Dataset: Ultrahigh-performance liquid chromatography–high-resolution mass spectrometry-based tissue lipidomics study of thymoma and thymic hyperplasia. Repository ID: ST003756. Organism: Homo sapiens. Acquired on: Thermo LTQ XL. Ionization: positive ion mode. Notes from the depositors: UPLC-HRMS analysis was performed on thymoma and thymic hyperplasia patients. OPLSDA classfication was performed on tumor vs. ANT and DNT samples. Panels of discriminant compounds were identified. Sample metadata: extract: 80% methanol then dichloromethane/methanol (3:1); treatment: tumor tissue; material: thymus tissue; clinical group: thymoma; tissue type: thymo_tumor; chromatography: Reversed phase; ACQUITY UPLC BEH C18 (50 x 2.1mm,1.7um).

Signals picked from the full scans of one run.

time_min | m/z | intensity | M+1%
8.90 | 760.703 | 4.4e4 | 44
8.90 | 760.317 | 1.8e4 | 125
8.90 | 760.126 | 1.0e4 | -
8.92 | 763.609 | 4.2e4 | -
8.92 | 761.454 | 2.5e4 | -
8.92 | 760.330 | 2.1e4 | 107
8.92 | 760.358 | 2.1e4 | -
8.92 | 760.918 | 1.5e4 | -
8.92 | 761.125 | 1.5e4 | 94
8.92 | 762.077 | 1.1e4 | -
8.93 | 761.540 | 8.6e4 | 24
8.93 | 761.416 | 2.4e4 | -
8.93 | 198.735 | 2.4e4 | -
8.93 | 760.346 | 2.2e4 | -
8.93 | 190.274 | 2.2e4 | -
8.93 | 761.022 | 1.9e4 | -
8.93 | 760.934 | 1.4e4 | -
8.93 | 760.870 | 1.3e4 | -
8.93 | 761.135 | 1.3e4 | 104
8.93 | 169.021 | 1.3e4 | -
8.95 | 793.555 | 8.3e4 | 21
8.95 | 760.889 | 2.4e4 | 58
8.95 | 760.823 | 2.4e4 | 59
8.95 | 168.909 | 2.3e4 | -
8.95 | 760.880 | 2.0e4 | 71
8.95 | 760.307 | 1.7e4 | -
8.95 | 965.635 | 1.6e4 | -
8.95 | 876.550 | 1.5e4 | -
8.95 | 760.952 | 1.3e4 | 122
8.95 | 760.992 | 1.1e4 | 125
8.95 | 761.011 | 1.1e4 | -
8.96 | 760.658 | 1.1e5 | 46
8.96 | 760.500 | 9.5e4 | 49
8.96 | 761.513 | 5.0e4 | 30
8.96 | 760.468 | 4.3e4 | -
8.96 | 762.565 | 4.2e4 | -
8.96 | 190.399 | 2.9e4 | -
8.96 | 761.444 | 2.7e4 | -
8.96 | 760.285 | 2.4e4 | 97
8.96 | 760.215 | 1.5e4 | -
8.96 | 760.255 | 1.5e4 | -
8.96 | 730.539 | 1.4e4 | -
8.96 | 760.155 | 1.1e4 | -
8.97 | 760.678 | 7.1e4 | 43
8.97 | 760.486 | 6.6e4 | 50
8.97 | 810.517 | 5.9e4 | 45
8.97 | 190.148 | 5.8e4 | 15
8.97 | 760.682 | 4.3e4 | 62
8.97 | 760.445 | 4.2e4 | 56
8.97 | 760.905 | 2.4e4 | 76
8.97 | 429.175 | 2.1e4 | -
8.97 | 760.855 | 2.1e4 | -
8.97 | 761.367 | 2.0e4 | 137
8.97 | 760.984 | 1.8e4 | 87
8.97 | 761.094 | 1.4e4 | -
8.97 | 241.412 | 1.1e4 | -
8.97 | 761.183 | 9.9e3 | -
8.99 | 283.741 | 4.7e4 | -
8.99 | 564.533 | 2.8e4 | 49
8.99 | 770.557 | 2.7e4 | -
8.99 | 811.743 | 1.8e4 | -
8.99 | 196.370 | 1.4e4 | -
8.99 | 760.335 | 1.3e4 | -
8.99 | 761.002 | 1.3e4 | -
8.99 | 760.184 | 1.0e4 | -
9.00 | 760.532 | 9.6e4 | -
9.00 | 760.721 | 5.0e4 | -
9.00 | 761.651 | 4.0e4 | 35
9.00 | 760.783 | 2.8e4 | 51
9.00 | 762.632 | 2.0e4 | -
9.00 | 760.374 | 1.9e4 | 57
9.00 | 761.221 | 1.6e4 | -
9.00 | 815.614 | 1.6e4 | -
9.00 | 761.791 | 1.5e4 | -
9.00 | 196.382 | 1.3e4 | -
9.02 | 810.679 | 7.1e4 | -
9.02 | 196.251 | 3.2e4 | -
9.02 | 761.492 | 3.1e4 | -
9.02 | 810.774 | 3.0e4 | 61
9.02 | 174.578 | 2.7e4 | -
9.02 | 760.421 | 2.5e4 | 119
9.02 | 760.803 | 2.3e4 | 66
9.02 | 760.838 | 2.1e4 | -
9.02 | 760.922 | 2.1e4 | -
9.02 | 734.635 | 1.9e4 | -
9.02 | 761.748 | 1.8e4 | -
9.02 | 760.944 | 1.7e4 | 82
9.02 | 810.298 | 1.4e4 | -
9.03 | 760.477 | 5.3e4 | -
9.03 | 174.467 | 2.8e4 | -
9.03 | 202.903 | 2.6e4 | -
9.03 | 794.954 | 2.3e4 | -
9.03 | 760.225 | 1.6e4 | -
9.03 | 810.199 | 1.6e4 | -
9.03 | 198.729 | 1.6e4 | -
9.03 | 811.370 | 1.5e4 | 216
9.03 | 812.655 | 1.4e4 | -
9.03 | 821.620 | 1.4e4 | -
9.03 | 762.665 | 1.4e4 | -
9.03 | 812.813 | 1.4e4 | -
9.03 | 760.294 | 1.4e4 | -
9.03 | 810.238 | 1.4e4 | -
9.03 | 760.912 | 1.3e4 | -
9.05 | 202.652 | 5.3e4 | 16
9.05 | 782.565 | 3.9e4 | -
9.05 | 811.453 | 1.6e4 | 98
9.05 | 810.254 | 1.4e4 | -
9.05 | 810.308 | 1.4e4 | 150
9.05 | 813.286 | 1.4e4 | -
9.06 | 769.554 | 9.6e4 | -
9.06 | 811.526 | 5.5e4 | 28
9.06 | 811.549 | 4.7e4 | -
9.06 | 811.686 | 3.7e4 | -
9.06 | 761.501 | 3.4e4 | -
9.06 | 810.355 | 1.9e4 | -
9.06 | 810.275 | 1.3e4 | -
9.08 | 202.778 | 1.8e4 | -
9.08 | 810.285 | 1.4e4 | -
9.08 | 810.158 | 1.2e4 | -
9.08 | 811.037 | 1.1e4 | -
9.08 | 811.831 | 1.0e4 | -
9.09 | 810.659 | 1.1e5 | 56
9.09 | 810.533 | 9.9e4 | 54
9.09 | 761.629 | 7.2e4 | -
9.09 | 814.607 | 7.0e4 | -
9.09 | 810.712 | 4.8e4 | 46
9.09 | 761.531 | 4.7e4 | -
9.09 | 810.493 | 4.2e4 | 54
9.09 | 810.798 | 2.9e4 | -
9.09 | 429.168 | 2.1e4 | -
9.09 | 760.844 | 1.6e4 | -
9.09 | 810.888 | 1.5e4 | 83
9.09 | 810.899 | 1.4e4 | 87
9.09 | 241.408 | 1.1e4 | -
9.09 | 196.782 | 1.1e4 | -
9.11 | 761.565 | 9.1e4 | -
9.11 | 196.861 | 5.1e4 | -
9.11 | 760.476 | 3.7e4 | -
9.11 | 760.499 | 3.4e4 | -
9.11 | 810.934 | 2.2e4 | 62
9.11 | 811.485 | 2.1e4 | -
9.11 | 811.469 | 1.9e4 | -
9.11 | 810.216 | 1.8e4 | 58
9.11 | 706.573 | 1.7e4 | -
9.11 | 810.344 | 1.4e4 | 129
9.11 | 810.204 | 1.0e4 | -
9.12 | 810.682 | 9.0e4 | 49
9.12 | 760.508 | 5.7e4 | -
9.12 | 761.668 | 4.1e4 | -
9.12 | 198.740 | 3.6e4 | -
9.12 | 273.493 | 3.5e4 | -
9.12 | 786.538 | 3.0e4 | -
9.12 | 810.386 | 2.8e4 | 154
9.12 | 786.662 | 2.7e4 | -
9.12 | 786.522 | 2.4e4 | -
9.12 | 810.340 | 2.4e4 | 77
9.12 | 810.864 | 2.3e4 | -
9.12 | 810.317 | 2.1e4 | 132
9.12 | 760.393 | 1.9e4 | -
9.12 | 848.554 | 1.6e4 | -
9.12 | 811.391 | 1.6e4 | 142
9.12 | 813.544 | 1.5e4 | -
9.12 | 926.565 | 1.4e4 | -
9.14 | 770.603 | 1.1e5 | 45
9.14 | 810.541 | 8.9e4 | -
9.14 | 761.635 | 4.9e4 | -
9.14 | 196.864 | 4.8e4 | -
9.14 | 810.692 | 4.6e4 | -
9.14 | 810.406 | 2.4e4 | 137
9.14 | 826.627 | 2.3e4 | -
9.14 | 810.328 | 1.8e4 | 125
9.14 | 810.365 | 1.7e4 | 131
9.14 | 811.766 | 1.7e4 | -
9.14 | 965.622 | 1.7e4 | -
9.14 | 839.558 | 1.4e4 | -
9.15 | 796.619 | 8.8e4 | 43
9.15 | 810.426 | 2.8e4 | 56
9.15 | 810.829 | 2.2e4 | 50
9.15 | 812.556 | 1.8e4 | -
9.15 | 617.999 | 1.5e4 | -
9.15 | 810.226 | 1.3e4 | -
9.15 | 811.952 | 1.3e4 | -
9.15 | 836.582 | 1.2e4 | -
9.17 | 811.730 | 2.1e4 | -
9.17 | 786.490 | 2.0e4 | -
9.17 | 761.369 | 1.3e4 | -
9.18 | 932.618 | 5.7e4 | -
9.18 | 812.634 | 3.7e4 | -
9.18 | 810.691 | 2.4e4 | -
9.18 | 761.667 | 1.7e4 | -
9.18 | 761.075 | 9.9e3 | -
9.18 | 196.940 | 9.9e3 | -
9.20 | 811.646 | 8.4e4 | -
9.20 | 786.649 | 5.2e4 | 48
9.20 | 198.737 | 2.9e4 | -
9.20 | 832.577 | 2.4e4 | -
9.20 | 812.545 | 2.0e4 | -
9.20 | 760.710 | 1.9e4 | -
9.20 | 787.548 | 1.6e4 | -
9.20 | 787.684 | 1.2e4 | -
9.20 | 744.589 | 1.1e4 | -
9.20 | 199.619 | 1.0e4 | -
9.21 | 786.561 | 8.0e4 | 52
9.21 | 786.664 | 4.0e4 | -
9.23 | 933.621 | 3.3e4 | 37
9.23 | 810.875 | 1.1e4 | -
9.24 | 196.862 | 3.2e4 | -
9.24 | 812.573 | 2.9e4 | -
9.24 | 608.523 | 1.4e4 | -
9.24 | 761.488 | 1.2e4 | -
9.26 | 782.605 | 6.4e4 | 53
9.26 | 760.509 | 3.0e4 | -
9.26 | 864.635 | 1.1e4 | -
9.27 | 813.633 | 3.3e4 | -
9.27 | 732.589 | 1.2e4 | 74
9.27 | 833.581 | 1.1e4 | -
9.28 | 728.558 | 1.1e4 | -
9.28 | 771.574 | 1.1e4 | -
9.30 | 746.569 | 2.7e4 | 54
9.30 | 814.572 | 2.1e4 | -
9.30 | 812.539 | 2.0e4 | -
9.30 | 906.602 | 1.8e4 | -
9.30 | 758.570 | 1.7e4 | -
9.30 | 116.143 | 1.1e4 | -
9.32 | 810.573 | 8.6e4 | -
9.32 | 760.561 | 7.8e4 | -
9.32 | 862.628 | 6.4e4 | 53
9.32 | 538.528 | 3.1e4 | 32
9.32 | 720.553 | 1.6e4 | -
9.32 | 111.091 | 1.6e4 | -
9.32 | 174.160 | 1.5e4 | -
9.32 | 872.648 | 1.3e4 | 54
9.32 | 808.618 | 1.0e4 | -
9.33 | 776.558 | 1.4e4 | -
9.33 | 760.680 | 1.3e4 | -
9.33 | 708.509 | 1.0e4 | -
9.36 | 820.580 | 2.4e4 | -
9.36 | 145.169 | 1.1e4 | -
9.38 | 726.542 | 5.9e4 | -
9.38 | 812.582 | 2.7e4 | -
9.39 | 786.513 | 9.1e4 | 46
9.39 | 786.694 | 6.6e4 | -
9.39 | 198.746 | 1.2e4 | -
9.42 | 787.564 | 1.0e5 | -
9.42 | 787.527 | 5.0e4 | -
9.42 | 786.459 | 5.0e4 | -
9.42 | 727.545 | 3.2e4 | -
9.42 | 796.582 | 1.4e4 | -
9.42 | 789.276 | 1.3e4 | -
9.42 | 787.144 | 1.2e4 | -
9.42 | 787.000 | 1.1e4 | -
9.44 | 786.321 | 1.9e4 | -
9.44 | 787.801 | 1.7e4 | -
9.45 | 786.488 | 6.8e4 | 52
9.45 | 786.722 | 5.7e4 | -
9.45 | 786.404 | 4.0e4 | 66
9.45 | 786.158 | 1.8e4 | 65
9.45 | 786.230 | 1.6e4 | -
9.45 | 787.881 | 1.6e4 | 62
9.45 | 786.121 | 1.3e4 | -
9.45 | 787.221 | 1.2e4 | -
9.45 | 788.920 | 9.8e3 | -
9.47 | 196.652 | 6.1e4 | -
9.47 | 196.859 | 4.0e4 | -
9.47 | 786.340 | 3.6e4 | 62
9.47 | 786.378 | 3.6e4 | 204
9.47 | 902.565 | 3.6e4 | 39
9.47 | 786.917 | 3.4e4 | 57
9.47 | 786.280 | 3.3e4 | 90
9.47 | 809.582 | 3.2e4 | -
9.47 | 786.370 | 3.1e4 | 174
9.47 | 786.255 | 3.0e4 | 145
9.47 | 196.903 | 2.5e4 | -
9.47 | 786.952 | 2.0e4 | 72
9.47 | 821.582 | 1.8e4 | 58
9.47 | 787.928 | 1.8e4 | -
9.47 | 787.916 | 1.6e4 | 74
9.47 | 786.991 | 1.5e4 | -
9.47 | 788.719 | 1.4e4 | 76
9.47 | 174.913 | 1.4e4 | -
9.47 | 793.047 | 1.3e4 | -
9.47 | 786.969 | 1.3e4 | 104
9.47 | 787.952 | 1.2e4 | 74
9.47 | 780.235 | 1.2e4 | -
9.47 | 788.699 | 1.2e4 | -
9.47 | 809.197 | 1.1e4 | -
9.47 | 785.868 | 1.1e4 | 173
9.47 | 789.094 | 1.0e4 | -
9.48 | 174.691 | 9.4e4 | -
9.48 | 789.627 | 3.6e4 | -
9.48 | 786.292 | 3.1e4 | 96
9.48 | 786.927 | 2.3e4 | 105
9.48 | 787.763 | 2.3e4 | 55
9.48 | 786.856 | 2.2e4 | 61
9.48 | 198.743 | 1.8e4 | -
9.48 | 787.030 | 1.5e4 | -
9.48 | 788.848 | 1.4e4 | 55
9.48 | 786.133 | 1.3e4 | -
9.48 | 788.030 | 1.3e4 | -
9.48 | 787.127 | 1.3e4 | 214
9.48 | 780.607 | 1.2e4 | -
9.48 | 792.666 | 1.2e4 | -
9.48 | 786.087 | 1.2e4 | -
9.48 | 785.897 | 1.1e4 | 189
9.48 | 787.265 | 1.1e4 | -
9.48 | 785.885 | 1.0e4 | 175
9.50 | 174.803 | 8.5e4 | -
9.50 | 196.777 | 4.0e4 | -
9.50 | 787.705 | 3.5e4 | 47
9.50 | 787.727 | 3.5e4 | 50
9.50 | 785.604 | 2.1e4 | 73
9.50 | 787.771 | 2.1e4 | 60
9.50 | 786.272 | 2.0e4 | 142
9.50 | 787.815 | 1.9e4 | 57
9.50 | 787.791 | 1.8e4 | -
9.50 | 824.552 | 1.6e4 | -
9.50 | 786.071 | 1.4e4 | -
9.50 | 786.097 | 1.3e4 | -
9.50 | 788.874 | 1.2e4 | 62
9.50 | 787.239 | 1.1e4 | -
9.50 | 787.057 | 1.1e4 | 72
9.50 | 788.977 | 1.0e4 | 90
9.50 | 788.081 | 1.0e4 | 118
9.50 | 785.824 | 1.0e4 | -
9.50 | 785.908 | 1.0e4 | 217
9.51 | 692.520 | 3.3e4 | -
9.51 | 788.549 | 2.9e4 | -
9.51 | 786.296 | 2.5e4 | 117
9.51 | 786.884 | 2.3e4 | 85
9.51 | 786.870 | 2.2e4 | 66
9.51 | 822.079 | 1.6e4 | 64
9.51 | 785.986 | 1.1e4 | 225
9.51 | 786.046 | 1.1e4 | -
9.53 | 786.463 | 4.7e4 | -
9.53 | 786.055 | 1.4e4 | 214
9.53 | 786.147 | 1.2e4 | -
9.53 | 786.030 | 1.2e4 | 221
9.53 | 788.991 | 1.0e4 | 83
9.53 | 788.067 | 9.8e3 | -
9.53 | 785.927 | 9.8e3 | 203
9.54 | 787.667 | 7.4e4 | -
9.54 | 786.774 | 3.7e4 | 49
9.54 | 787.491 | 2.9e4 | -
9.54 | 786.305 | 2.7e4 | 110
9.54 | 789.168 | 2.1e4 | 36
9.54 | 787.852 | 1.7e4 | -
9.54 | 786.133 | 1.5e4 | -
9.54 | 786.978 | 1.3e4 | 93
9.54 | 787.077 | 1.3e4 | 82
9.56 | 786.396 | 3.4e4 | 31
9.56 | 786.412 | 3.4e4 | -
9.56 | 786.351 | 2.7e4 | 111
9.56 | 273.493 | 2.5e4 | -
9.56 | 797.586 | 2.4e4 | 74
9.56 | 787.444 | 1.8e4 | 100
9.56 | 786.248 | 1.7e4 | -
9.56 | 786.193 | 1.6e4 | 58
9.56 | 786.213 | 1.5e4 | -
9.56 | 794.939 | 1.5e4 | -
9.56 | 786.163 | 1.5e4 | -
9.56 | 789.423 | 1.5e4 | -
9.56 | 787.248 | 1.4e4 | -
9.56 | 787.396 | 1.4e4 | 84
9.56 | 786.106 | 1.4e4 | 74
9.56 | 693.524 | 1.3e4 | -
9.56 | 787.017 | 1.2e4 | -
9.56 | 786.079 | 1.2e4 | 176
9.56 | 786.041 | 1.2e4 | -
9.56 | 655.516 | 1.1e4 | -
9.56 | 788.934 | 1.1e4 | 77
9.57 | 786.522 | 9.6e4 | -
9.57 | 790.607 | 6.1e4 | -
9.57 | 787.542 | 5.6e4 | -
9.57 | 198.734 | 1.9e4 | -
9.57 | 788.755 | 1.5e4 | -
9.57 | 197.153 | 1.2e4 | -
9.58 | 808.578 | 5.7e4 | -
9.58 | 788.569 | 3.4e4 | -
9.58 | 787.693 | 3.3e4 | -
9.58 | 786.314 | 2.7e4 | 110
9.58 | 198.736 | 2.2e4 | -
9.58 | 787.888 | 1.9e4 | -
9.58 | 788.524 | 1.6e4 | 69
9.58 | 788.041 | 1.2e4 | -
9.58 | 789.491 | 1.1e4 | -
9.60 | 764.558 | 1.1e4 | -
9.60 | 787.421 | 9.8e3 | -
9.61 | 738.541 | 6.4e4 | 52
9.61 | 786.743 | 5.5e4 | 54
9.61 | 196.856 | 3.6e4 | -
9.61 | 786.763 | 2.9e4 | -
9.61 | 566.551 | 2.4e4 | -
9.61 | 811.654 | 1.7e4 | -
9.61 | 756.552 | 1.2e4 | -
9.61 | 965.575 | 1.2e4 | -
9.63 | 787.472 | 2.0e4 | -
9.63 | 788.555 | 1.6e4 | -
9.63 | 787.155 | 1.3e4 | 161
9.63 | 655.532 | 1.2e4 | -
9.63 | 826.618 | 1.1e4 | -
